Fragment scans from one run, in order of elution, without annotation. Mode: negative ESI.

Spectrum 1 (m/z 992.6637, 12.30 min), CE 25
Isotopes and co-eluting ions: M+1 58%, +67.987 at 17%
89.0801 2
112.9843 100
137.9594 2
180.9736 5

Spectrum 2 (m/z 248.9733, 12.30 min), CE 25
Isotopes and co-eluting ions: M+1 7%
112.9843 3
248.9731 100

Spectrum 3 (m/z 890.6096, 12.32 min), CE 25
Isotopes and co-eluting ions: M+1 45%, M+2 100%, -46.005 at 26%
78.9174 100
80.9150 2
104.9522 3
275.2039 2
327.2329 6
819.3512 2

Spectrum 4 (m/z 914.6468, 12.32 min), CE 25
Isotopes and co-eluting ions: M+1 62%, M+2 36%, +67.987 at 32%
98.0188 4
98.0457 4
102.9555 100
112.9840 10
196.0529 5
649.4356 4
656.5208 4
702.6311 4
751.6030 6

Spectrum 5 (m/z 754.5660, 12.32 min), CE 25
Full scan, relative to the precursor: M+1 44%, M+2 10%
96.0652 12
100.9317 47
103.0678 12
115.9194 100
158.9747 94
373.2193 13
390.0521 14
604.3616 14
637.3318 13

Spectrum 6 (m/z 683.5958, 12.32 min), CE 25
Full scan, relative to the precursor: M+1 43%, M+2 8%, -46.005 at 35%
101.0638 53
127.9995 57
198.1748 52
327.4076 67
329.6833 53
535.1470 60
580.5278 100

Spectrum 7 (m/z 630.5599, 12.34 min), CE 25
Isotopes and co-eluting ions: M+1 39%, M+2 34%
183.1810 79
334.9124 100
448.1626 97
451.3315 94

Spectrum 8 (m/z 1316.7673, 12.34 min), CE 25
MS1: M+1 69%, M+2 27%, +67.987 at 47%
89.0226 15
112.9844 100
113.0229 16
161.0449 15
179.0558 24
189.9065 9
221.0658 13
230.2753 10
518.7513 11
544.4814 9
632.6693 9
648.6292 13
720.4663 12
1134.8119 42

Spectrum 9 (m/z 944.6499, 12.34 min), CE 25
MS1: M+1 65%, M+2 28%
94.1076 2
99.9241 3
100.9323 36
115.9194 100
158.9746 94
428.4334 2
455.7739 2
458.5461 2

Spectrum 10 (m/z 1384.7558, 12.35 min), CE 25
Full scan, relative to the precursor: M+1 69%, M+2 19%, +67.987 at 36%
112.9840 100
175.0002 15
230.1715 22
250.9153 14
310.3662 18
431.0677 17
607.9621 16
881.4868 14
980.5283 19
1134.7422 18
1162.1857 17
1190.3256 18
1259.2836 18

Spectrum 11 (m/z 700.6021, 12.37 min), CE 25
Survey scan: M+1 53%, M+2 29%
78.9171 49
103.1433 32
281.2488 100
333.6544 41
375.7706 35
406.2863 33

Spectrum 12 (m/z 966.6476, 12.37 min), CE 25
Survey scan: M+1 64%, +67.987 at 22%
112.9843 100
143.9766 3
180.9724 10
387.3269 3

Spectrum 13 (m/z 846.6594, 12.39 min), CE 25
78.9571 19
168.0429 20
309.2796 17
719.5676 17
786.6584 100
846.6582 70

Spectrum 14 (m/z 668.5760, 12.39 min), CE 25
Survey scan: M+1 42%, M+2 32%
121.9601 73
191.1840 71
349.6711 88
547.0504 100

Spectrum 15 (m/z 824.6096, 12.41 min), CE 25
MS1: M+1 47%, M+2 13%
87.8746 9
93.0885 9
100.9316 36
100.9376 10
115.9194 100
158.9747 91
279.2321 14
369.3872 8
580.5626 29

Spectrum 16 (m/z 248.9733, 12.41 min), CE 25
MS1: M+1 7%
112.9843 2
248.9731 100

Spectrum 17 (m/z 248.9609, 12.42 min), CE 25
112.9844 100

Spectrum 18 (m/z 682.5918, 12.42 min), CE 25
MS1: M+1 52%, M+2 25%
79.0533 27
97.4782 100

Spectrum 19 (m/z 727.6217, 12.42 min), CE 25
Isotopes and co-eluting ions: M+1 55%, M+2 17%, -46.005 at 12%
78.9167 100
87.0599 33
138.0182 35
214.0139 41
361.0912 42

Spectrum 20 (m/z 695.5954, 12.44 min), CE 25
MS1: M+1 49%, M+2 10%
77.2365 17
91.1509 19
97.4783 100
104.1681 23
105.4154 18
113.5099 18
329.4568 19
437.4128 22

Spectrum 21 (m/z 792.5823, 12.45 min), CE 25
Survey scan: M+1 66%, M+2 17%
80.9746 8
100.9323 45
112.9840 13
115.9194 98
124.8745 8
158.9746 100
190.1610 9
248.9607 13
255.2329 40
297.0586 11
316.9471 18
341.8703 9
732.5933 11

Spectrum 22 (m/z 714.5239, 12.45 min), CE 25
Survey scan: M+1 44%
78.9168 12
80.9154 100
238.9315 9
239.8154 4
331.8557 5

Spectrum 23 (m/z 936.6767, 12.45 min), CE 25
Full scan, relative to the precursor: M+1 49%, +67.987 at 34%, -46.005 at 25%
82.0081 5
112.9844 100
155.1880 7
243.0274 6
286.1954 7
434.4958 7
576.9079 8
933.7681 7

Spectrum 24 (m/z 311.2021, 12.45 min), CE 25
133.0681 4
146.9595 7
149.0965 18
158.8641 4
174.9554 70
290.8279 4
311.1996 100

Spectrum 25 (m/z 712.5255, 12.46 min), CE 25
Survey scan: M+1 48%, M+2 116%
78.9174 100
97.9650 6
116.1151 7
117.9139 6
144.9670 7
249.1603 6
304.9143 7
347.3299 7
630.6132 9
664.6750 7

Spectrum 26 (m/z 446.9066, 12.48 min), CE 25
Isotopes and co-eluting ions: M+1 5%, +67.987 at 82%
89.2456 9
97.4777 36
100.1659 9
158.3766 10
174.9551 100
242.9437 29

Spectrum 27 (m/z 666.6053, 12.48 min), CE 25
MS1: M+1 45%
83.9373 20
152.9952 56
241.2171 100
288.2923 44
377.2113 36
620.6006 33

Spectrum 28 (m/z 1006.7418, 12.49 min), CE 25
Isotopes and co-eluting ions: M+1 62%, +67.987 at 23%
75.0180 38
159.0441 36
326.0676 32
543.9393 44
580.5405 100

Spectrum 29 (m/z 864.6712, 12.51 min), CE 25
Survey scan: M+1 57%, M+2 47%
89.0229 40
89.8856 29
217.8604 30
375.9750 34
399.8853 39
473.8479 33
828.6887 75
864.6660 100

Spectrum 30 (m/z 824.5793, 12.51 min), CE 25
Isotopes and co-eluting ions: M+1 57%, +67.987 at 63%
281.2462 4
305.2484 19
309.2800 100
335.7758 4
337.3110 11
339.3259 7
464.3166 6
626.7936 4
731.0558 4
738.7260 4
738.8607 4
756.5922 40

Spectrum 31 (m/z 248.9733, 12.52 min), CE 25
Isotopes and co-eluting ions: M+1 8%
112.9843 3
248.9731 100

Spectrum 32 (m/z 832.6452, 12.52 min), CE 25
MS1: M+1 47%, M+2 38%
101.0227 16
213.9193 11
230.0710 13
281.2491 78
283.2632 17
634.6170 30
741.9531 15
772.5879 20
785.0499 13
796.6594 29
832.6394 100

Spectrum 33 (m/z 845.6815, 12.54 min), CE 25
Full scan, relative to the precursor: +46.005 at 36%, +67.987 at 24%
89.0224 29
145.1191 27
302.0721 24
312.0419 25
509.6079 25
637.6236 52
742.9354 26
785.6470 100
799.6730 67

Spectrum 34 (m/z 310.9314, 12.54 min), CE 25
146.9601 11
149.0961 16
174.9554 100

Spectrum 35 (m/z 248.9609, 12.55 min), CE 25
112.9843 100

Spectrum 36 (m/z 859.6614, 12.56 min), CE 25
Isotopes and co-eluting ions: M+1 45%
110.1019 10
168.0423 25
238.0639 10
452.6625 12
799.6666 100

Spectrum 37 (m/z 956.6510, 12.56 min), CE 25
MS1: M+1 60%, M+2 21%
77.1101 6
87.0172 6
100.9322 32
112.9847 6
115.9195 100
158.9744 74
232.2702 5
298.1725 5
357.3651 5
361.2020 5
484.4199 6
494.4088 6
720.2788 6
760.5448 6

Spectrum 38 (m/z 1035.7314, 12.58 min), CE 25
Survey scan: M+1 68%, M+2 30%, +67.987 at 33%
75.9316 61
343.0185 68
476.3892 79
539.7540 65
545.2172 100
659.5001 76
722.8621 76

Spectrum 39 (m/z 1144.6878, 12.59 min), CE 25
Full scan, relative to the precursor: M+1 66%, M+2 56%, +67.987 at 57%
102.9555 100
170.9431 11
243.0575 5
285.8415 5
363.3418 5
384.2487 5

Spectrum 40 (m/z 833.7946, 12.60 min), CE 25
117.1308 32
221.9777 37
281.2480 57
362.1806 32
510.8955 43
580.5247 100
734.7641 50
746.7607 54
773.6475 48

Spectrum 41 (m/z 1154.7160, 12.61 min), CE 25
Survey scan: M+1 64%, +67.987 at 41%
101.0228 3
112.9843 100
113.0228 3
180.9726 9
972.7332 15
994.6884 2

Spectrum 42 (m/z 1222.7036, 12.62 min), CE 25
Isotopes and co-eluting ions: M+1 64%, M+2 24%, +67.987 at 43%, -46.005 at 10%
112.9844 100
113.9806 3
175.0155 3
180.9723 7
526.3177 4
726.0703 4
817.2368 4
994.7355 6
1164.8958 4

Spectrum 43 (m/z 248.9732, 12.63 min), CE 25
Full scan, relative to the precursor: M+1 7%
112.9844 2
248.9731 100

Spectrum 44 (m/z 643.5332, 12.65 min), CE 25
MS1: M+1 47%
107.0416 95
142.0596 90
202.0594 91
448.4244 100
546.7784 88

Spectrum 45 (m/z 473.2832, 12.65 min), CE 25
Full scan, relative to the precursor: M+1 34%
77.0739 2
150.1401 2
367.3204 3
473.2816 100

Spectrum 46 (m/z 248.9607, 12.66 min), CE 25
112.9843 100

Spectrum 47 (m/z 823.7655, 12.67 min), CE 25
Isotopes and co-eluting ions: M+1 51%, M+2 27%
110.0159 74
189.8841 77
328.1502 77
444.4341 100
760.5779 96

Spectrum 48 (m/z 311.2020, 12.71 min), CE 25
146.9601 11
149.0963 23
174.9553 93
304.2834 4
311.1994 100

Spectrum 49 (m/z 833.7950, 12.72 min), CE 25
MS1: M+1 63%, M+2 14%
281.2479 100
544.3030 48
628.9636 52
701.6129 51
734.7649 66
746.7639 68
773.6421 94

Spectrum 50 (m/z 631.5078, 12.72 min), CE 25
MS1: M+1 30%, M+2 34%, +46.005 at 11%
87.2316 23
97.4761 100
97.4828 40
108.2433 22
127.9045 25
230.3851 27
311.0831 31

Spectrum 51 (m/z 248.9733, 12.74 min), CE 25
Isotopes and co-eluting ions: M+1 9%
112.9844 2
248.9731 100

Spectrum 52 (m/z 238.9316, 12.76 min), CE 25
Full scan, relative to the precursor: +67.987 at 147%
81.9728 7
102.9554 100
112.9838 13
195.1387 15

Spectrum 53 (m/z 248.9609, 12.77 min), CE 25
112.9843 100

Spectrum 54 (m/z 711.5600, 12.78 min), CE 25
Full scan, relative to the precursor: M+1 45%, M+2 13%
281.2488 100
364.2410 57
467.3293 52
577.7719 57
622.1489 54
645.9756 62
652.6390 55

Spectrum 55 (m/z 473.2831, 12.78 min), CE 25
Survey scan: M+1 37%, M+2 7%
77.1315 3
97.4767 4
106.6711 4
187.1855 3
208.6534 3
274.4254 3
352.9738 3
473.2821 100

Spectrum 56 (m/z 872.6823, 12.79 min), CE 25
78.9575 25
89.0224 4
96.9674 4
101.0227 4
152.9948 57
281.2485 42
367.3102 4
367.3580 100
417.2426 15
435.2524 5
503.3507 58
521.3586 21
593.5351 5
597.7134 4
640.5060 4
646.6102 6
785.6052 57
826.6744 9

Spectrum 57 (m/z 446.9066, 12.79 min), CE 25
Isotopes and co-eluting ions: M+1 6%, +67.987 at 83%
77.4357 13
97.4770 26
112.7440 15
170.8343 12
174.9553 100
213.7028 12
242.9438 41

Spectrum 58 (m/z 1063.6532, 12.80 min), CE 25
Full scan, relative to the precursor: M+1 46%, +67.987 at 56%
89.0742 4
112.9844 100
115.9103 3
180.9724 10
248.9603 11
452.0646 4
544.7482 4
581.7932 4
693.4047 5
808.8201 4

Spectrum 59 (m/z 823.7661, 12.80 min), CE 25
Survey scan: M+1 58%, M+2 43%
97.4795 100
101.7865 18
107.2740 17
180.9854 16
227.0516 21
405.5477 19
423.7715 21

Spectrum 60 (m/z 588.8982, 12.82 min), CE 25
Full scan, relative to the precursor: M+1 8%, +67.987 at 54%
112.9840 100
189.2451 29
240.2032 27
248.9589 91
291.2397 33
569.3252 31

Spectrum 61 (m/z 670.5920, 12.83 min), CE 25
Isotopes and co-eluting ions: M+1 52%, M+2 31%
127.0937 85
236.9323 84
377.9833 81
485.0985 100
613.7526 98

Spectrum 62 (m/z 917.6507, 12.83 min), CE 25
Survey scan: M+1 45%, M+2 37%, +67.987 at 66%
102.9555 100
172.1550 7
229.9122 8
466.1151 9
467.7114 8
634.4238 9
799.6620 17

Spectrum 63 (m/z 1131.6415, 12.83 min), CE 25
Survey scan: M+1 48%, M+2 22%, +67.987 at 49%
112.9843 100
180.9724 13
248.9596 21
300.7953 6

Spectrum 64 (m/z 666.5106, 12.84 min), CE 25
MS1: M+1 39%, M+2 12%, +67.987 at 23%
78.9569 22
80.9946 19
152.9949 49
241.2166 100
288.2924 46
377.2104 42
524.9832 19
580.3224 21
580.4008 40
666.5094 24

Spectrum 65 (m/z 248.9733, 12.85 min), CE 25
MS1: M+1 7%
112.9844 2
248.9731 100

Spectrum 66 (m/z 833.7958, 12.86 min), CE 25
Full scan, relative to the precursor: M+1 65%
281.2487 54
282.2532 71
325.9300 40
567.5694 41
645.5635 46
661.0151 44
746.7601 100

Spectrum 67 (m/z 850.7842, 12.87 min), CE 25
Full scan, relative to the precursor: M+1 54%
81.9953 16
472.4525 20
517.2563 19
726.3768 19
800.6722 100
845.6335 20
845.7949 22

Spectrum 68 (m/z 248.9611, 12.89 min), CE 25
112.9844 100

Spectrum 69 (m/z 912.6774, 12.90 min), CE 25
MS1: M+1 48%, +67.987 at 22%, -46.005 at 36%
90.9711 8
112.9845 100
178.1962 7
204.1065 7
295.0077 6
299.3475 6
323.9749 7
333.1479 9
489.8096 6
580.5770 28
695.2915 8

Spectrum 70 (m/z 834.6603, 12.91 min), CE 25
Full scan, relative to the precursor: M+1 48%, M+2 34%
141.0070 76
283.2638 100
339.8911 90
423.6859 87

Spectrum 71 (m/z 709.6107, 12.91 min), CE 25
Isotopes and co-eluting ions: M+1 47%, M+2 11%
416.9141 97
490.7209 100
518.8956 94

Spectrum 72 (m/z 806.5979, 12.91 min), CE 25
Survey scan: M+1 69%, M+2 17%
99.9238 3
100.9323 41
115.9195 100
158.9746 87
726.1603 2

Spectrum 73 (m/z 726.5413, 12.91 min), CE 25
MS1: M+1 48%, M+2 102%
78.9174 100

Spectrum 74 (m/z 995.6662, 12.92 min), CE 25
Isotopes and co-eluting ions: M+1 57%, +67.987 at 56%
112.9844 100
122.8953 6
350.8736 6
354.7268 6
493.3993 6
580.4896 12
580.5824 15
795.6287 7

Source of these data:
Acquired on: Thermo Q Exactive Orbitrap
Study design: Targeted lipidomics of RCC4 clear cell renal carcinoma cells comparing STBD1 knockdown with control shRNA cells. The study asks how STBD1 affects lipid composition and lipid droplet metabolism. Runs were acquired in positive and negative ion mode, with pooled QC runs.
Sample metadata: method: negative ion mode; run type: pooled QC; chromatography: Reversed phase; ACQUITY UPLC CSH C18 (150 x 2.1mm,1.7um); material: Renal cancer cells (RCC4)
Project: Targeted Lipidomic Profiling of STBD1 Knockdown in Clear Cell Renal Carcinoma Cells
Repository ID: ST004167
